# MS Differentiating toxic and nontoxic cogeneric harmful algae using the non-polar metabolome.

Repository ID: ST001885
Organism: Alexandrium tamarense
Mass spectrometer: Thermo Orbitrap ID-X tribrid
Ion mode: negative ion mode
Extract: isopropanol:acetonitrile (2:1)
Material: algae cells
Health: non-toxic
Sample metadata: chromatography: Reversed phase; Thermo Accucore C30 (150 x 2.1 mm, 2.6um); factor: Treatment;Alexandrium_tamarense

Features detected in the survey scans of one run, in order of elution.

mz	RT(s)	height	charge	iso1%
953.711	418	7.5e4	-	-
593.082	419	1.0e5	-	-
952.708	419	7.4e4	-	-
1135.768	420	1.3e5	1	74
1087.852	420	1.9e5	1	82
1765.443	420	1.1e5	1	115
1134.795	421	2.0e5	1	56
768.446	421	1.6e5	2	92
1040.791	421	1.3e5	-	-
1036.783	421	9.8e4	1	70
944.736	421	8.8e4	-	-
1559.883	421	8.7e4	1	105
1121.750	422	3.4e5	1	72
665.620	422	1.2e5	-	-
945.683	423	2.1e5	1	53
748.403	423	1.1e5	-	-
712.646	423	7.2e4	-	-
1147.765	423	2.4e5	1	72
1696.151	423	8.7e4	1	156
1054.807	424	2.2e5	1	54
1105.794	424	8.9e4	1	82
1273.812	425	2.6e5	1	94
1231.841	425	1.3e5	1	108
1085.752	425	1.2e5	1	82
383.014	425	8.4e4	-	-
1839.462	425	8.0e4	1	163
831.636	425	4.1e5	1	53
1111.767	425	9.5e4	1	96
1031.744	425	9.0e4	-	-
958.751	426	1.5e5	1	74
1148.810	426	1.4e5	1	76
1596.120	427	1.9e5	1	106
497.025	427	8.8e4	-	-
1137.783	427	8.5e4	1	76
712.578	427	1.2e5	-	-
1735.064	427	8.5e4	1	126
933.756	427	7.1e4	-	-
781.562	428	1.3e5	-	-
933.683	428	9.6e4	1	64
1263.830	428	8.1e4	-	-
609.594	428	1.8e5	1	54
351.008	428	7.5e4	-	-
1060.804	429	9.1e4	-	-
1914.481	429	9.6e4	1	142
1037.780	430	1.1e5	1	68
1060.768	430	9.9e4	1	69
1162.825	430	8.0e4	1	62
593.082	431	8.9e4	-	-
180.973	433	1.3e5	-	-
1069.826	433	7.3e4	-	-
1457.944	433	9.7e4	1	94
922.402	434	3.5e5	1	54
158.975	434	3.1e5	-	-
958.751	434	1.5e5	1	65
732.446	434	1.4e5	2	144
1487.883	434	9.3e4	1	107
1066.807	435	8.0e4	1	82
1082.838	438	9.2e4	1	83
1113.783	438	1.2e5	1	70
1139.799	439	8.0e4	1	86
1383.928	440	2.2e5	1	103
1265.846	440	1.0e5	1	95
1080.823	440	7.2e4	1	107
1062.820	441	3.6e5	1	67
1371.055	441	8.9e4	1	94
368.999	442	1.0e5	-	-
323.013	443	1.2e5	-	-
452.923	443	1.2e5	-	-
433.048	443	7.2e4	-	-
384.935	443	1.6e5	-	-
316.948	444	1.7e5	-	-
351.008	444	7.9e4	-	-
257.052	445	9.6e4	-	-
231.932	447	1.0e5	-	-
1569.979	448	2.7e5	1	90
773.495	449	8.0e4	2	102
1588.085	449	1.1e5	1	107
1453.932	450	3.7e5	1	92
1411.959	450	2.3e5	1	73
563.015	450	7.4e4	-	-
1635.167	451	1.1e5	1	104
950.433	452	1.2e5	1	55
1514.070	454	9.8e4	1	100
1649.182	455	1.2e5	1	88
1592.993	455	9.0e4	1	98
1602.121	457	7.3e4	1	95
351.008	457	7.4e4	-	-
1716.169	458	8.0e4	1	121
1435.992	459	3.0e5	1	85
384.935	460	1.2e5	-	-
1616.116	462	1.5e5	1	142
1695.041	463	3.5e5	1	126
1413.975	463	1.1e5	1	79
1207.754	463	1.0e5	1	85
945.720	464	9.2e4	1	43
257.052	465	1.4e5	-	-
995.735	465	1.3e5	1	76
351.008	466	7.2e4	-	-
1313.943	467	8.0e4	1	95
1542.100	468	1.9e5	1	100
1516.084	468	1.2e5	1	99
1448.004	468	7.2e4	1	98
1621.023	468	3.3e5	1	124
1595.009	468	1.7e5	1	132
158.975	470	1.3e5	-	-
218.989	470	9.7e4	-	-
368.999	471	8.7e4	-	-
683.032	471	7.9e4	-	-
336.992	471	7.8e4	-	-
1630.153	472	2.4e5	1	98
452.923	472	1.6e5	-	-
520.911	472	9.8e4	-	-
384.935	472	1.9e5	-	-
661.030	472	7.2e4	-	-
1703.074	473	1.2e5	1	152
356.998	473	7.1e4	-	-
257.052	475	1.4e5	-	-
174.956	476	1.1e5	-	-
1644.170	477	2.7e5	1	100
747.609	477	1.9e5	-	-
749.620	477	7.5e4	-	-
765.483	478	8.3e4	-	-
975.533	478	7.7e4	-	-
844.595	478	1.9e5	1	63
748.616	478	1.0e5	-	-
1755.068	481	1.0e5	1	124
1456.029	484	1.2e5	1	84
368.999	486	8.0e4	-	-
520.911	487	1.4e5	-	-
351.008	487	7.8e4	-	-
384.935	487	3.1e5	-	-
1470.044	490	7.9e4	1	86
383.014	491	7.1e4	-	-
1671.049	492	9.2e4	1	131
374.906	492	7.1e4	-	-
452.923	493	2.8e5	-	-
520.911	493	1.9e5	-	-
588.897	493	8.2e4	-	-
238.932	493	7.7e4	-	-
442.894	493	7.2e4	-	-
306.919	493	7.8e4	-	-
949.751	496	7.3e4	-	-
345.104	496	3.0e5	-	-
180.973	496	3.0e5	-	-
257.052	496	2.2e5	-	-
479.091	496	1.2e5	-	-
397.889	496	1.0e5	-	-
368.999	496	8.7e4	-	-
363.024	496	8.2e4	-	-
376.985	496	8.1e4	-	-
405.071	496	7.7e4	-	-
303.057	497	8.0e4	-	-
244.986	497	7.4e4	-	-
487.020	497	1.5e5	-	-
419.032	497	1.2e5	-	-
437.043	497	8.5e4	-	-
923.735	497	7.1e4	1	65
547.022	498	9.0e4	-	-
331.001	498	7.2e4	-	-
844.595	500	1.0e5	-	-
356.998	500	7.1e4	-	-
339.008	500	8.9e4	-	-
417.017	501	8.7e4	-	-
510.882	502	1.1e5	-	-
515.016	502	8.8e4	-	-
588.897	502	2.3e5	-	-
351.008	502	8.3e4	-	-
646.856	503	7.2e4	-	-
451.039	503	9.9e4	-	-
241.011	505	1.1e5	-	-
656.885	505	1.2e5	-	-
467.014	506	8.5e4	-	-
615.044	507	8.4e4	-	-
368.999	508	8.8e4	-	-
1610.115	510	7.7e4	1	129
943.761	510	3.5e5	1	59
351.008	510	7.9e4	-	-
387.026	513	1.3e5	-	-
401.005	513	8.9e4	-	-
1624.130	516	1.0e5	1	138
300.992	516	1.1e5	-	-
483.009	517	1.0e5	-	-
322.993	517	7.3e4	-	-
440.998	517	9.7e4	-	-
262.995	518	7.8e4	-	-
549.018	519	7.5e4	-	-
341.145	521	9.4e4	-	-
601.029	522	1.2e5	-	-
449.023	522	9.0e4	-	-
262.995	522	7.1e4	-	-
308.998	522	1.5e5	-	-
337.029	522	9.4e4	-	-
305.023	522	8.9e4	-	-
355.019	524	1.7e5	-	-
259.002	524	1.4e5	-	-
1034.527	524	1.0e5	1	60
200.998	527	7.2e4	-	-
351.008	528	7.9e4	-	-
588.897	529	3.0e5	-	-
724.872	529	1.0e5	-	-
656.885	530	1.5e5	-	-
578.868	530	1.3e5	-	-
353.004	530	1.0e5	-	-
646.856	530	8.6e4	-	-
611.033	530	8.2e4	-	-
510.882	531	1.6e5	-	-
368.999	531	7.9e4	-	-
401.005	532	7.7e4	-	-
358.994	532	1.3e5	-	-
1466.973	532	8.3e4	-	-
418.996	534	8.0e4	-	-
373.010	536	1.8e5	-	-
374.906	536	1.6e5	-	-
242.987	536	1.2e5	-	-
350.988	536	8.8e4	-	-
433.012	537	9.6e4	-	-
268.986	537	9.6e4	-	-
306.919	537	1.2e5	-	-
238.932	537	9.0e4	-	-
520.911	538	4.1e5	1	12
588.897	538	3.1e5	-	-
510.882	538	1.7e5	-	-
578.868	538	1.4e5	-	-
646.856	539	1.2e5	-	-
656.885	541	2.0e5	-	-
724.872	542	1.3e5	-	-
565.011	542	8.0e4	-	-
479.014	542	7.1e4	-	-
792.860	543	1.0e5	-	-
714.844	543	9.1e4	-	-
273.017	543	8.8e4	-	-
250.995	544	1.1e5	-	-
351.008	545	8.0e4	-	-
444.891	545	7.3e4	-	-
158.975	547	1.8e5	-	-
581.022	547	7.4e4	-	-
1062.558	548	9.8e4	1	62
782.831	548	7.9e4	-	-
351.008	549	9.0e4	-	-
247.000	550	7.6e4	-	-
697.048	551	7.8e4	-	-
633.035	553	8.9e4	-	-
368.999	553	8.4e4	-	-
194.989	553	8.1e4	-	-
284.997	553	7.0e4	-	-
551.033	553	1.0e5	-	-
442.894	554	2.0e5	-	-
415.001	555	9.7e4	-	-
463.003	555	7.2e4	-	-
368.998	556	7.5e4	-	-
332.998	558	9.4e4	-	-
383.014	559	9.8e4	-	-
511.021	559	7.1e4	-	-
173.435	560	7.1e4	-	-
473.005	561	1.2e5	-	-
218.989	561	1.1e5	-	-
408.991	561	9.1e4	-	-
629.024	561	7.2e4	-	-
577.011	562	7.1e4	-	-
613.029	563	7.4e4	-	-
403.001	563	9.6e4	-	-
523.002	563	9.1e4	-	-
368.999	563	8.1e4	-	-
236.996	564	7.7e4	-	-
693.036	564	7.4e4	-	-
469.030	565	1.3e5	-	-
593.082	565	1.2e5	-	-
351.008	565	8.3e4	-	-
356.998	565	8.0e4	-	-
637.010	565	7.8e4	-	-
318.982	565	7.5e4	-	-
385.010	566	9.2e4	-	-
326.988	566	8.3e4	-	-
312.992	566	7.9e4	-	-
499.021	566	7.9e4	-	-
423.007	566	1.5e5	-	-
455.014	566	1.5e5	-	-
320.998	566	1.0e5	-	-
647.051	566	8.4e4	-	-
565.047	566	8.1e4	-	-
401.005	566	7.9e4	-	-
533.006	566	7.7e4	-	-
529.031	566	7.6e4	-	-
383.014	566	7.2e4	-	-
339.008	567	7.2e4	-	-
368.999	568	8.2e4	-	-
519.027	568	1.1e5	-	-
435.007	568	1.1e5	-	-
555.007	568	9.1e4	-	-
254.987	568	8.5e4	-	-
501.036	569	1.1e5	-	-
451.002	569	9.5e4	-	-
315.007	569	8.4e4	-	-
559.020	569	7.4e4	-	-
429.017	569	7.4e4	-	-
1366.979	569	7.0e4	-	-
513.036	570	7.4e4	-	-
711.027	570	7.2e4	-	-
715.039	571	7.5e4	-	-
561.036	571	8.7e4	-	-
531.027	571	7.5e4	-	-
619.020	572	1.2e5	-	-
579.027	572	9.1e4	-	-
1624.332	572	7.7e4	-	-
401.005	572	7.7e4	-	-
306.999	572	7.5e4	-	-
627.045	574	7.9e4	-	-
397.010	575	7.7e4	-	-
551.037	576	9.7e4	-	-
283.001	577	8.8e4	-	-
233.005	577	7.4e4	-	-
248.996	578	7.9e4	-	-
465.018	578	1.1e5	-	-
725.043	578	8.1e4	-	-
333.018	578	7.2e4	-	-
669.017	579	8.7e4	-	-
401.005	579	8.6e4	-	-
695.032	579	7.5e4	-	-
391.001	579	1.5e5	-	-
569.022	579	1.2e5	-	-
583.038	579	1.1e5	-	-
733.029	579	8.0e4	-	-
537.018	581	1.0e5	-	-
351.008	581	8.9e4	-	-
368.999	581	8.2e4	-	-
262.995	582	7.3e4	-	-
665.042	583	9.1e4	-	-
485.005	583	8.4e4	-	-
447.028	583	8.1e4	-	-
505.011	588	1.2e5	-	-
759.045	588	7.1e4	-	-
395.015	590	7.2e4	-	-
643.059	593	8.2e4	-	-
490.995	593	7.5e4	-	-
597.017	596	8.5e4	-	-
527.016	596	7.1e4	-	-
651.026	597	8.7e4	-	-
517.011	599	7.3e4	-	-
631.040	600	8.7e4	-	-
173.435	608	8.0e4	-	-
1765.950	620	8.0e4	-	-
464.998	623	7.2e4	-	-
704.815	627	1.4e5	-	-
500.853	632	1.0e5	-	-
609.098	640	1.0e5	-	-
238.995	640	7.7e4	-	-
636.827	642	1.3e5	-	-
568.839	645	1.2e5	-	-
238.932	645	1.0e5	-	-
173.435	645	7.2e4	-	-
306.919	647	1.5e5	-	-
784.828	648	1.1e5	-	-
173.435	652	8.2e4	-	-
629.043	652	7.6e4	-	-
442.894	653	2.6e5	-	-
432.865	653	7.4e4	-	-
645.056	654	1.1e5	-	-
512.879	655	1.2e5	-	-
706.812	657	9.5e4	-	-
413.005	659	7.9e4	-	-
401.005	660	7.4e4	-	-
625.110	661	8.8e4	-	-
673.087	661	7.7e4	-	-
611.095	662	9.3e4	-	-
772.802	664	1.3e5	-	-
657.074	665	9.3e4	-	-
623.113	667	9.0e4	-	-
570.836	668	7.6e4	-	-
580.865	669	1.2e5	-	-
374.906	670	1.9e5	-	-
908.778	671	8.9e4	-	-
774.799	673	8.1e4	-	-
852.816	676	9.8e4	-	-
595.082	677	8.4e4	-	-
173.436	677	7.3e4	-	-
510.882	678	3.2e5	-	-
646.856	682	3.4e5	-	-
230.986	682	7.2e4	-	-
639.126	683	7.1e4	-	-
659.071	684	1.1e5	-	-
840.790	686	1.1e5	-	-
638.824	686	8.8e4	-	-
444.891	688	8.8e4	-	-
578.868	689	3.4e5	1	11
782.831	689	2.8e5	-	-
661.068	689	8.8e4	-	-
918.806	693	1.6e5	-	-
173.436	694	8.6e4	-	-
609.557	695	8.1e4	-	-
714.844	696	3.4e5	-	-
648.853	699	1.2e5	-	-
716.841	699	1.1e5	-	-
356.998	699	7.1e4	-	-
850.819	701	2.3e5	-	-
1054.781	701	1.1e5	-	-
986.794	702	1.1e5	-	-
753.852	702	9.3e4	-	-
787.846	702	9.7e4	-	-
923.821	702	9.5e4	-	-
855.833	703	7.7e4	-	-
